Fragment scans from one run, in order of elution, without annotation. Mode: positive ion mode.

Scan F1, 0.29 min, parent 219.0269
|No.|mass/charge|I [%]|
|---:|---:|---:|
|1|82.945|100|
|2|90.977|30|
|3|159.051|23|
|4|177.062|11|
|5|98.976|10|
|6|116.986|6|
|7|80.948|4|
|8|62.982|3|
|9|219.027|3|
|10|134.996|2|
|11|86.993|2|
|12|158.997|2|
|13|98.919|1|
|14|130.050|1|
|15|202.057|1|
|16|176.942|1|
|17|146.997|1|

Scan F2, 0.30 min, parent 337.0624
|No.|mass/charge|I [%]|
|---:|---:|---:|
|1|337.062|100|
|2|204.025|29|
|3|132.003|17|
|4|279.057|16|
|5|203.077|15|
|6|175.046|9|
|7|138.053|8|
|8|217.056|6|
|9|247.067|6|
|10|233.051|6|
|11|146.019|6|
|12|178.009|6|
|13|221.088|6|
|14|261.046|4|
|15|164.030|3|
|16|62.982|3|
|17|160.035|3|
|18|265.065|2|
|19|221.054|2|
|20|182.043|2|
|21|235.068|2|
|22|103.985|2|
|23|189.061|2|
|24|72.081|1|
|25|203.041|1|
|26|80.948|1|
|27|134.019|1|
|28|174.014|1|

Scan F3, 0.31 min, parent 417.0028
|No.|mass/charge|I [%]|
|---:|---:|---:|
|1|381.027|100|
|2|199.991|31|
|3|255.032|10|
|4|359.045|10|
|5|323.021|7|
|6|337.038|7|
|7|80.948|6|
|8|62.982|6|
|9|269.050|5|
|10|204.024|4|
|11|82.945|3|
|12|335.020|2|
|13|367.074|2|
|14|145.020|2|
|15|132.003|2|
|16|239.025|2|
|17|218.897|2|

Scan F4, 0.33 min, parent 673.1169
|No.|mass/charge|I [%]|
|---:|---:|---:|
|1|337.063|100|
|2|315.080|73|
|3|381.027|30|
|4|204.025|9|
|5|138.053|7|
|6|517.936|7|
|7|297.214|7|
|8|179.803|6|
|9|520.122|6|
|10|150.817|6|

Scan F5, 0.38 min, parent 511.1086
|No.|mass/charge|I [%]|
|---:|---:|---:|
|1|331.046|100|
|2|287.056|40|
|3|305.066|20|
|4|243.066|15|
|5|225.056|13|
|6|269.045|12|
|7|349.053|5|
|8|247.997|5|
|9|66.095|5|

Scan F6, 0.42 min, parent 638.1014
|No.|mass/charge|I [%]|
|---:|---:|---:|
|1|160.061|100|
|2|293.098|62|
|3|132.066|39|
|4|586.217|8|
|5|88.004|6|
|6|233.781|6|
|7|509.956|6|

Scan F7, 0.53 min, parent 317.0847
|No.|mass/charge|I [%]|
|---:|---:|---:|
|1|317.086|100|
|2|289.061|22|
|3|231.056|14|
|4|91.884|9|
|5|304.912|5|
|6|314.156|5|

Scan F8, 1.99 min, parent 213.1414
|No.|mass/charge|I [%]|
|---:|---:|---:|
|1|213.142|100|
|2|145.043|32|
|3|195.132|22|
|4|129.048|17|
|5|197.110|11|
|6|84.960|8|
|7|179.100|7|
|8|138.051|7|
|9|131.028|6|
|10|105.912|6|
|11|87.929|6|

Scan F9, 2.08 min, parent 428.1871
|No.|mass/charge|I [%]|
|---:|---:|---:|
|1|126.128|100|
|2|127.131|71|
|3|428.188|26|
|4|380.185|5|

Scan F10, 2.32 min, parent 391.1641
|No.|mass/charge|I [%]|
|---:|---:|---:|
|1|140.107|100|
|2|149.024|27|
|3|391.163|11|
|4|238.105|10|
|5|247.958|7|
|6|201.065|6|

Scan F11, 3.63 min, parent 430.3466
|No.|mass/charge|I [%]|
|---:|---:|---:|
|1|359.289|100|
|2|377.298|36|
|3|358.282|32|
|4|341.278|6|
|5|323.269|5|
|6|245.222|4|
|7|209.133|4|
|8|245.155|4|
|9|163.142|4|
|10|101.060|4|
|11|371.835|4|
|12|91.884|3|
|13|59.891|3|

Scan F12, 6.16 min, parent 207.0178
|No.|mass/charge|I [%]|
|---:|---:|---:|
|1|115.964|100|
|2|133.975|32|
|3|184.002|12|
|4|124.087|7|
|5|116.972|6|
|6|165.991|5|
|7|121.065|4|
|8|156.991|3|
|9|138.980|2|
|10|165.113|2|
|11|91.882|2|
|12|83.060|2|
|13|91.887|2|
|14|54.902|1|

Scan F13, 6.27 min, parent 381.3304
|No.|mass/charge|I [%]|
|---:|---:|---:|
|1|381.331|100|
|2|145.043|23|
|3|129.048|18|
|4|224.225|5|
|5|149.192|5|
|6|103.116|5|
|7|52.080|4|
|8|53.063|3|

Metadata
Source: Homo sapiens
Acquired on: Q Exactive
Study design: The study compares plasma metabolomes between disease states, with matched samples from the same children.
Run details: method: C18 reverse phase, positive mode, Q Exactive; material: blood plasma; clinical group: other illness (unspecified); extract: methanol-water 4:1
Project: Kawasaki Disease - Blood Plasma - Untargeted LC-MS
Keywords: blood, blood plasma, human, metabolomics, LC-MS, disease
Repository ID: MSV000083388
